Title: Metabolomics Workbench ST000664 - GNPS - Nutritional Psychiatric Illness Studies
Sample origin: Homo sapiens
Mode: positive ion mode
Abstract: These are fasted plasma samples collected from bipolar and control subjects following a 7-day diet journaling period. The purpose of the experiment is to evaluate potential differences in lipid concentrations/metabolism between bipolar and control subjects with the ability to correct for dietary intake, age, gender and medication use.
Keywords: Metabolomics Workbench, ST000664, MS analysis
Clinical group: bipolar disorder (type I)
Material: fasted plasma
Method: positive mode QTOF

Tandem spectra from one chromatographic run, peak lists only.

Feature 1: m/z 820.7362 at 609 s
519.437/38,521.451/100,523.466/86,547.466/78,549.483/43,575.498/84,577.514/17,603.528/90,803.706/16,820.729/49

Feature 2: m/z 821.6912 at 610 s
521.452/82,522.455/100,523.467/64,524.471/80,547.468/56,548.471/79,575.499/53,576.503/84,603.530/47,604.533/89

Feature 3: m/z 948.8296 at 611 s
601.514/40,602.519/100,603.522/91,626.518/13,627.519/16,648.503/22,649.508/34,650.518/19,651.524/34,931.759/51

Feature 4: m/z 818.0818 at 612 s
518.538/33,519.442/100,521.445/62,521.467/47,523.481/22,545.454/33,547.467/15,551.497/36,601.520/84,801.709/18

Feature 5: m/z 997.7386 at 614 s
116.968/5,195.036/100,649.519/7,650.523/9,651.532/26,652.535/47,695.491/2,696.508/4,698.518/3,980.771/11

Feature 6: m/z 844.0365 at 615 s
509.460/75,523.472/100,523.487/70,544.555/78,547.462/65,549.498/87,591.540/45,598.501/46,599.493/48,826.697/46

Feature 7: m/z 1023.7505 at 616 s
116.969/5,134.979/1,195.036/100,625.527/1,677.558/1,678.568/2,877.719/3,878.732/1,1023.745/81

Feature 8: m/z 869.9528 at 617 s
523.464/53,524.478/39,549.484/40,550.489/64,551.501/100,571.475/33,573.483/46,575.501/32,597.482/72,811.594/36

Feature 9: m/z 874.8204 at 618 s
574.490/43,575.497/73,576.504/96,577.508/100,578.521/38,579.524/41,599.502/28,600.505/81,601.509/93,857.747/82

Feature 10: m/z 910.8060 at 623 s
563.502/22,565.516/98,577.514/95,589.515/44,591.531/100,611.502/57,623.502/45,637.516/76,892.851/17,893.755/82

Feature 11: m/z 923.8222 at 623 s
311.238/7,577.517/66,578.520/100,603.529/5,604.534/8,623.500/13,624.504/28,649.516/14,650.520/33,906.760/27

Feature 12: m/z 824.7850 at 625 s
522.457/33,523.465/64,524.474/99,525.476/100,549.484/24,550.489/84,551.492/100,578.521/63,579.523/78,607.555/42

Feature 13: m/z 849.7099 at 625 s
549.485/60,550.488/82,551.500/51,552.503/70,575.500/74,576.503/100,577.516/22,578.519/42,603.532/28,604.535/58

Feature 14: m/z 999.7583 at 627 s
100.114/5,195.036/100,577.516/7,601.508/5,603.529/13,654.559/6,879.731/8,905.751/6,939.744/13,982.785/5

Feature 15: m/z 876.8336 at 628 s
575.501/42,576.505/86,577.509/100,578.520/83,579.523/82,601.517/36,602.520/92,603.523/99,605.539/14,859.763/37

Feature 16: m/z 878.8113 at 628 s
576.503/29,577.508/72,578.514/99,579.521/100,580.527/66,581.530/43,602.519/27,603.523/64,604.527/82,605.530/61

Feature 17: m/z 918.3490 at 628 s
611.891/3,612.884/21,613.889/100,614.897/22,615.892/2,915.397/2,918.347/75

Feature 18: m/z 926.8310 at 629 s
601.517/49,604.535/52,605.541/65,606.552/44,607.554/46,625.510/31,626.519/32,627.529/96,629.547/80,909.780/100

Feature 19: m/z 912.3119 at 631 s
591.532/16,607.851/22,608.859/26,609.865/24,610.869/19,611.877/12,612.884/8,894.858/7,895.771/6,912.311/100

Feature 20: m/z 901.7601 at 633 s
578.519/30,599.500/32,600.503/51,601.514/79,602.517/100,603.530/65,604.532/84,606.549/25,628.534/27,884.771/70

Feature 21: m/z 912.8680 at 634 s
579.531/22,591.532/100,593.546/35,611.501/25,613.515/26,625.514/33,632.631/11,639.532/18,894.857/57,895.768/45

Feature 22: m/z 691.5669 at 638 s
135.117/2,147.117/3,161.133/3,175.148/2,203.179/1,243.211/2,259.241/1,369.351/81,370.354/100,674.592/3

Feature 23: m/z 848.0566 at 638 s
548.467/45,549.474/25,549.491/39,550.488/51,551.494/45,575.501/100,577.509/27,577.531/23,602.519/41,603.528/33

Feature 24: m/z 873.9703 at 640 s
574.495/25,575.502/90,576.506/100,577.514/36,578.515/22,599.505/18,600.501/71,601.515/65,602.520/29,856.740/60

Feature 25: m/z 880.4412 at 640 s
577.508/22,578.517/58,579.521/100,580.527/98,581.531/41,582.542/11,604.537/25,605.538/65,606.541/75,607.546/32

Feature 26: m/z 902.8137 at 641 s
575.501/8,577.516/13,601.514/69,603.529/100,605.142/9,605.544/57,629.547/21,885.784/37,899.910/7,902.808/60

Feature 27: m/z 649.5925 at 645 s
243.211/2,287.276/1,333.270/2,347.293/2,361.311/12,369.349/19,373.312/6,401.337/3,451.433/2,649.589/100

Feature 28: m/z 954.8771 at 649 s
603.531/13,605.547/72,607.563/31,608.566/13,631.563/13,633.578/23,653.546/100,655.561/67,657.578/20,937.815/91

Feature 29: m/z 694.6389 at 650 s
161.134/2,162.137/2,230.196/2,234.229/2,369.351/40,370.355/100,371.358/71,407.253/2,579.532/71,694.641/44

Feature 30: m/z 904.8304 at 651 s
265.253/7,577.516/23,603.530/87,605.545/100,607.160/8,607.560/26,631.563/27,887.801/18,901.921/7,904.824/54

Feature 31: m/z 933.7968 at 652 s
603.531/21,604.531/47,605.537/52,606.540/36,631.557/24,632.561/57,633.570/100,634.575/94,635.585/17,916.830/16

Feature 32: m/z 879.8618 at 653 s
265.253/3,577.515/73,578.518/96,579.530/69,580.533/91,605.546/70,606.549/100,608.564/4,862.788/7,876.988/6

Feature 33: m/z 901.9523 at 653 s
599.506/9,600.504/15,601.516/41,602.520/100,602.620/32,603.532/34,604.532/67,628.533/10,884.774/25,884.884/6

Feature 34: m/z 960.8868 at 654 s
100.113/6,415.359/2,441.370/2,645.523/5,673.518/7,737.639/42,925.790/1,943.804/19,957.777/1,960.880/100

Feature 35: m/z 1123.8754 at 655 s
116.967/2,195.036/15,237.044/1,237.083/100,883.765/2,935.813/1,1063.826/1,1074.809/2,1123.872/17

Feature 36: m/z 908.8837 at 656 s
578.518/24,579.521/23,604.536/17,605.539/57,606.543/82,607.551/100,608.557/97,609.562/72,634.579/18,635.582/21

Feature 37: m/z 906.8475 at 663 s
577.516/24,579.532/6,603.607/4,605.545/100,607.160/6,607.560/73,633.578/28,889.817/5,903.928/5,906.841/62

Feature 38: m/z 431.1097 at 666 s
116.968/16,134.978/3,152.993/1,165.091/2,166.096/1,195.036/75,237.083/100,431.115/11

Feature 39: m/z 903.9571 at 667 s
265.252/2,601.517/14,602.520/26,603.532/50,604.537/100,605.552/15,606.551/23,630.549/3,885.784/2,886.791/10

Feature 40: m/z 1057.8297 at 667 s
116.968/4,195.036/77,605.545/2,627.530/3,899.808/2,911.801/32,912.774/2,963.842/3,1041.019/2,1057.825/100

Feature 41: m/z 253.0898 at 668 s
59.063/38,88.937/3,114.952/3,116.968/67,134.978/5,152.988/2,193.002/1,195.036/100,253.091/11

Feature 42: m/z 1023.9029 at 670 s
59.063/2,384.331/1,677.632/1,938.823/11,963.753/1,963.835/1,965.831/2,987.806/1,1006.882/1,1023.897/100

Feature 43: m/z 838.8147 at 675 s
537.521/23,551.501/12,565.551/100,579.531/7,593.581/7,621.619/3,778.600/2,780.546/5,821.797/13,838.808/40

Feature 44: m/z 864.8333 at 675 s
563.536/28,565.553/63,577.511/15,579.530/7,591.567/100,593.593/3,605.549/4,647.643/2,847.800/14,864.827/78

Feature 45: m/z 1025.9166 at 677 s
59.063/3,195.037/1,726.636/1,728.677/1,914.827/1,940.829/35,965.875/1,1008.898/1,1008.929/1,1025.913/100

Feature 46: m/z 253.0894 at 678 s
59.064/43,88.937/3,114.951/2,116.969/67,134.980/5,152.991/3,193.003/1,195.036/100,253.090/12

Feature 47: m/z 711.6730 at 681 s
59.063/57,369.357/17,711.671/100

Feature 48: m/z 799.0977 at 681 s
217.018/42,393.035/3,411.046/100,587.056/5,605.077/35,799.102/21

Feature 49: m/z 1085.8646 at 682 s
116.969/4,195.036/81,786.754/5,786.786/5,965.873/3,991.850/5,1020.747/3,1069.008/19,1069.055/10,1085.855/100

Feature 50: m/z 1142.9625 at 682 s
165.092/1,369.357/1,429.371/100,445.367/15,1107.925/1,1125.934/9,1142.966/12

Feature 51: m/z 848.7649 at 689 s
195.039/4,263.236/2,547.466/2,549.481/27,551.503/15,563.488/3,575.498/32,577.517/15,603.532/8,848.766/100

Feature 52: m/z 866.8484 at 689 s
551.505/3,565.552/65,579.532/14,593.584/100,621.611/4,808.575/3,849.789/2,849.825/11,849.863/2,866.847/51

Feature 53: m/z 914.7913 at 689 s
165.091/11,179.105/1,429.373/8,486.427/21,832.589/1,914.791/100

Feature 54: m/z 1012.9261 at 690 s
599.498/11,601.510/2,627.528/3,689.637/3,713.633/7,715.657/17,717.669/5,977.861/1,995.892/9,1012.919/100

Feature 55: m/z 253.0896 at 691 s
59.064/43,88.938/3,114.953/3,116.969/75,134.979/6,152.989/2,195.037/100,253.090/11

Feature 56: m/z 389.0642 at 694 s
116.968/28,134.979/4,152.988/2,195.036/100,329.008/1,371.054/19,389.064/7

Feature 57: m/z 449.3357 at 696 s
59.063/100,116.963/6,195.035/24,197.043/13,217.012/5,253.086/7,255.098/9,372.000/6,387.086/7,449.335/88

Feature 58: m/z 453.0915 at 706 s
217.018/32,259.064/100,348.992/1,392.924/1,453.091/29

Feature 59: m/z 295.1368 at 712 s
59.063/1,114.953/1,116.968/52,134.979/6,152.989/2,195.036/94,237.083/100,295.137/4

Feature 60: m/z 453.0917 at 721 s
217.018/31,259.065/100,453.092/29

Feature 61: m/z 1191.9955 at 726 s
165.091/1,289.288/1,417.371/1,429.371/100,430.379/2,445.366/29,488.431/1,503.419/3,1133.925/2,1191.992/72

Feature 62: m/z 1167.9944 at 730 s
165.091/1,429.372/100,430.379/2,445.366/36,488.432/1,503.419/5,721.619/1,1109.943/1,1167.992/71

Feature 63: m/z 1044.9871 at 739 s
575.500/2,603.532/11,631.559/2,659.594/6,687.626/5,743.686/3,745.703/21,747.718/8,771.718/3,1044.978/100

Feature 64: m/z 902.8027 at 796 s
265.249/1,601.520/8,601.594/1,602.520/2,603.532/68,604.531/1,605.546/7,885.762/1,885.791/1,902.811/100

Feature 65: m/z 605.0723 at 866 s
217.018/100,397.022/2,411.046/92,479.034/1,484.890/1,500.861/1,542.960/1,544.991/2,605.072/12

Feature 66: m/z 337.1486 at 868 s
59.063/29,195.038/6,201.046/21,216.952/4,232.980/7,254.978/6,276.948/4,277.029/7,277.115/4,279.092/100

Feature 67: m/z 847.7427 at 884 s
59.063/4,548.468/7,549.503/2,550.488/8,550.508/2,573.475/2,576.504/6,602.518/5,789.625/9,847.750/100

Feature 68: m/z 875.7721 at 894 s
59.063/2,575.503/9,576.505/16,577.517/9,578.520/14,601.511/7,602.521/16,604.520/2,858.751/2,875.781/100

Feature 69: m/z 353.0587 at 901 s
146.874/18,148.889/28,195.036/4,232.920/6,232.983/100,233.986/7,250.994/31,293.005/78,294.009/8,311.014/17

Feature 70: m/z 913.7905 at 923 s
59.063/5,719.556/1,828.552/3,913.792/100

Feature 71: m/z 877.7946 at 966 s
59.063/2,576.502/2,577.515/17,578.520/28,580.535/2,603.529/9,604.534/19,606.540/2,860.762/1,877.794/100

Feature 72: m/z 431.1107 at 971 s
116.968/17,134.978/3,152.990/1,195.036/71,237.083/100,431.110/10

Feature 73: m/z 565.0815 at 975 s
116.968/3,195.036/26,268.948/3,294.999/2,310.995/6,329.007/13,353.042/3,371.054/100,565.081/10

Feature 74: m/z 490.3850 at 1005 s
59.063/7,100.113/30,195.035/57,196.040/31,237.082/100,238.086/86,295.133/7,296.140/14,432.114/25,490.391/79

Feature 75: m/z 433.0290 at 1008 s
195.035/20,217.017/12,237.080/13,239.000/100,239.090/16,314.986/15,345.055/13,372.943/15,372.997/10,433.027/41

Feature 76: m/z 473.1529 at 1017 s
116.968/16,134.980/3,195.036/77,237.083/100,279.093/11,390.969/6,412.951/2,412.968/2,413.031/2,473.157/17

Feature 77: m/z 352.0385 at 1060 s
146.873/17,148.889/25,190.895/2,232.921/4,232.983/100,250.994/22,292.022/8,293.004/69,311.014/14,352.041/17

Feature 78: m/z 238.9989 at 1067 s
98.977/3,105.033/8,116.969/23,117.972/7,152.889/4,163.076/19,180.977/17,196.041/5,197.042/14,238.999/100

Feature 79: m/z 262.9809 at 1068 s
83.000/11,101.009/23,104.994/68,143.020/13,143.055/20,180.980/11,203.077/13,203.113/10,220.971/9,262.981/100

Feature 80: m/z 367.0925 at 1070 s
59.063/82,173.130/3,195.036/7,220.969/4,263.018/16,306.848/6,309.041/100,340.081/9,350.279/5,367.091/72

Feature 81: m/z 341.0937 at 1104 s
152.063/6,214.953/13,219.017/4,220.938/7,228.089/6,229.039/5,247.054/4,258.961/6,296.952/11,341.095/100

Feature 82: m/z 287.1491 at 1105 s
59.065/82,113.062/71,150.131/42,154.939/44,166.998/100,172.942/45,214.960/52,230.204/36,256.962/48,270.213/39

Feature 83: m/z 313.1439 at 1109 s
59.062/4,91.055/89,98.976/4,149.023/100,205.085/24,234.888/4,239.073/3,271.940/10,296.187/3,313.143/25

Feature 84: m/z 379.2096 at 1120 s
149.023/8,172.943/8,196.943/9,214.954/100,232.964/11,256.965/33,257.002/11,258.963/35,275.012/9,318.997/8
